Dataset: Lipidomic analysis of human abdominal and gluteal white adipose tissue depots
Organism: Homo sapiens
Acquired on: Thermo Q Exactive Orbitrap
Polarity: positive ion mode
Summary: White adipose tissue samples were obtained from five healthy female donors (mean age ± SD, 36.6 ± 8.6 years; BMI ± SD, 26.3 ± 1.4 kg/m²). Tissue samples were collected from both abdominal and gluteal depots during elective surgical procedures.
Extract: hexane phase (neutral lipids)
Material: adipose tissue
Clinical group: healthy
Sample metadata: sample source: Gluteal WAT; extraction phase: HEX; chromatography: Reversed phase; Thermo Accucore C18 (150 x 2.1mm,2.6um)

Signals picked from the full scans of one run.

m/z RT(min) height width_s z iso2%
873.685 19.83 8.1e6 26 1 -
910.787 19.83 6.2e6 44 1 -
893.701 19.83 4.0e6 24 1 -
873.660 19.83 2.2e6 21 - -
872.632 19.83 1.7e6 21 - -
945.708 19.88 1.9e6 13 - -
922.786 19.92 2.2e8 13 1 -
927.740 19.96 6.6e6 13 1 -
535.473 19.96 1.9e6 21 1 -
886.695 19.96 1.7e6 10 - -
834.756 20.01 5.5e8 16 1 17
886.786 20.01 2.9e8 18 1 20
839.710 20.01 1.5e7 16 1 20
891.740 20.01 7.6e6 21 1 21
855.685 20.01 1.6e6 18 1 -
780.707 20.05 1.5e6 16 1 -
896.770 20.09 4.7e7 13 1 -
860.858 20.09 4.0e6 16 1 -
860.702 20.09 3.2e6 16 1 -
563.504 20.09 1.9e6 16 1 -
860.883 20.09 1.6e6 23 - -
860.771 20.14 6.7e8 16 1 18
808.740 20.14 3.0e8 13 1 16
950.817 20.14 1.1e8 21 1 25
865.726 20.14 2.1e7 16 1 21
813.695 20.14 1.1e7 13 1 13
936.802 20.14 7.0e6 18 1 -
976.832 20.14 6.2e6 21 1 32
955.772 20.14 3.0e6 21 1 26
881.699 20.14 2.7e6 13 1 25
933.713 20.14 1.8e6 13 1 -
924.801 20.18 6.0e8 16 1 23
912.801 20.18 2.8e7 18 1 22
929.756 20.18 2.1e7 16 1 22
945.732 20.18 2.8e6 13 1 108
391.285 20.18 2.1e6 31 1 -
924.725 20.22 2.3e6 10 - -
782.724 20.27 2.7e7 13 1 15
879.741 20.31 4.2e7 16 1 23
895.715 20.31 4.2e6 16 1 -
874.787 20.35 3.2e9 16 1 19
575.504 20.35 1.4e7 23 1 -
875.701 20.35 1.0e7 16 1 -
875.904 20.35 4.5e6 10 - -
603.536 20.40 6.2e6 18 1 12
900.801 20.48 1.9e9 16 1 21
905.756 20.48 1.3e7 16 1 24
883.769 20.48 2.3e6 13 - -
848.772 20.53 1.8e9 16 1 18
549.489 20.53 9.9e6 29 1 -
855.732 20.53 2.6e6 13 - -
869.703 20.57 1.7e6 16 - -
601.520 20.61 6.3e6 29 1 -
874.901 20.66 5.4e6 24 - -
879.803 20.66 2.4e6 21 - -
875.649 20.66 2.2e6 18 - -
874.951 20.66 2.1e6 18 - -
874.697 20.70 1.5e7 24 - -
874.857 20.70 1.0e7 24 1 -
577.520 20.70 7.1e6 26 1 9
874.672 20.70 5.7e6 42 - -
857.761 20.70 3.4e6 24 - -
822.756 20.74 9.1e8 18 1 17
879.741 20.74 2.1e7 31 1 22
827.710 20.79 9.5e6 26 1 23
875.624 20.79 1.7e6 24 - -
849.883 20.83 1.7e6 13 - -
853.726 20.88 2.0e7 18 1 17
848.704 20.88 5.1e6 13 1 24
551.504 20.88 5.0e6 18 1 -
938.815 20.88 2.5e6 29 - -
856.775 20.88 2.2e6 21 - -
888.801 20.92 4.2e8 26 1 22
796.740 20.92 3.6e8 13 1 15
952.832 20.92 6.2e7 29 1 25
801.695 20.92 7.9e6 13 1 13
523.473 20.92 7.8e6 24 1 -
912.800 20.92 4.7e6 24 - -
886.785 20.96 9.0e6 18 1 -
834.755 20.96 8.6e6 16 1 -
950.817 21.01 1.6e7 16 1 -
926.817 21.05 2.4e8 16 1 -
914.817 21.05 5.8e7 24 1 22
862.874 21.05 7.7e6 16 1 19
931.772 21.05 6.4e6 16 1 21
862.718 21.05 5.3e6 16 - -
806.761 21.05 4.4e6 26 1 17
862.787 21.09 1.1e9 16 1 19
867.741 21.09 2.8e7 16 1 18
978.848 21.09 6.3e6 21 1 29
883.715 21.09 2.8e6 13 1 28
935.729 21.09 2.0e6 13 1 -
589.520 21.09 2.0e6 24 1 -
810.755 21.14 6.2e7 16 1 16
860.771 21.14 1.4e7 16 1 -
563.504 21.14 4.8e6 18 1 9
832.776 21.14 4.5e6 21 1 -
780.744 21.14 3.7e6 16 1 -
846.755 21.14 2.5e6 31 - -
815.711 21.14 2.0e6 13 1 -
882.792 21.14 1.6e6 26 - -
820.740 21.14 1.5e6 34 - -
924.801 21.18 1.4e7 10 1 -
893.757 21.18 1.1e7 26 1 18
808.738 21.18 4.6e6 10 1 -
858.792 21.18 2.3e6 16 1 -
391.285 21.18 2.1e6 24 1 -
919.772 21.18 1.7e6 21 1 -
361.222 21.18 1.6e6 34 - -
934.822 21.18 1.6e6 10 - -
909.725 21.18 1.4e6 16 1 -
836.771 21.23 6.0e8 11 1 18
841.726 21.23 1.9e7 11 1 18
940.833 21.23 8.9e6 13 1 26
537.488 21.23 2.8e6 13 1 -
909.813 21.23 2.5e6 8 1 -
857.702 21.23 1.7e6 8 1 -
907.772 21.31 4.5e7 13 1 19
923.749 21.31 3.7e6 16 1 -
902.818 21.36 3.1e9 18 1 21
885.797 21.36 2.9e6 13 - -
603.535 21.40 2.0e7 26 1 9
902.698 21.40 7.1e6 18 1 29
902.672 21.40 3.8e6 13 - -
928.832 21.44 8.3e7 18 1 24
902.893 21.44 1.7e7 16 1 -
902.964 21.44 3.4e6 18 - -
859.777 21.53 3.0e6 16 1 -
877.638 21.58 2.0e6 16 1 -
876.803 21.62 2.8e9 21 1 20
897.729 21.62 2.6e6 16 1 -
881.756 21.66 2.4e7 42 1 -
876.942 21.66 3.1e6 16 1 -
577.520 21.75 2.1e7 31 1 9
953.836 21.75 1.9e6 16 - -
858.791 21.80 4.0e6 32 1 -
851.899 21.80 2.4e6 16 - -
850.787 21.84 1.8e9 16 1 18
851.680 21.84 2.2e6 18 - -
855.742 21.88 3.0e7 24 1 19
806.760 21.88 2.3e6 16 1 -
871.715 21.88 2.1e6 34 1 25
888.800 21.93 1.5e7 16 1 -
883.762 21.93 4.8e6 39 - -
884.806 21.93 4.7e6 13 1 -
916.833 21.97 8.6e7 29 - -
832.776 21.97 5.6e6 16 1 -
575.504 21.97 1.8e6 21 1 -
579.534 22.01 1.5e6 13 1 -
824.772 22.06 5.5e8 16 1 17
551.504 22.06 1.2e7 29 1 8
825.840 22.06 1.5e6 13 - -
523.473 22.06 1.5e6 18 1 -
862.786 22.10 5.3e7 16 1 -
829.726 22.10 1.7e7 16 1 16
834.792 22.10 1.6e7 26 1 17
914.816 22.10 3.4e6 18 1 -
890.817 22.14 6.4e8 16 1 20
954.848 22.14 3.1e7 16 1 -
860.808 22.14 1.5e7 18 1 -
942.848 22.14 4.7e6 26 1 -
910.823 22.14 2.8e6 16 1 -
591.536 22.14 2.7e6 23 1 -
911.748 22.14 2.3e6 13 1 20
867.746 22.14 1.7e6 16 1 -
846.756 22.14 1.6e6 42 - -
917.836 22.19 5.6e7 29 1 10
895.772 22.19 2.3e7 16 1 20
874.786 22.19 8.8e6 45 1 -
848.771 22.19 5.5e6 50 1 -
980.863 22.19 3.3e6 24 1 -
921.788 22.19 3.2e6 23 1 25
846.792 22.19 2.0e6 13 1 -
963.759 22.19 1.7e6 16 1 28
838.787 22.23 7.9e7 13 1 18
808.776 22.23 1.9e7 16 1 17
843.742 22.23 3.9e6 13 1 21
952.832 22.23 3.0e6 13 1 -
822.755 22.23 2.6e6 47 1 -
813.732 22.23 1.8e6 10 1 -
563.540 22.23 1.7e6 21 1 -
565.520 22.23 1.6e6 29 1 -
836.770 22.27 1.2e7 13 1 -
864.802 22.32 3.0e8 16 1 19
869.757 22.32 1.3e7 16 1 20
930.849 22.36 1.1e9 13 1 23
935.803 22.36 4.3e7 18 1 21
1003.793 22.36 3.7e6 13 1 29
956.863 22.40 4.1e7 16 1 30
930.927 22.40 3.9e6 16 1 -
951.777 22.40 3.7e6 16 1 40
631.567 22.40 2.9e6 18 1 -
935.860 22.40 1.5e6 18 - -
782.759 22.45 4.1e6 11 1 12
886.825 22.49 4.6e6 13 1 -
912.836 22.49 3.7e6 13 1 -
982.877 22.49 3.2e6 18 1 -
848.807 22.49 2.0e6 13 1 -
977.777 22.54 4.3e6 21 1 26
925.761 22.58 4.8e6 21 1 26
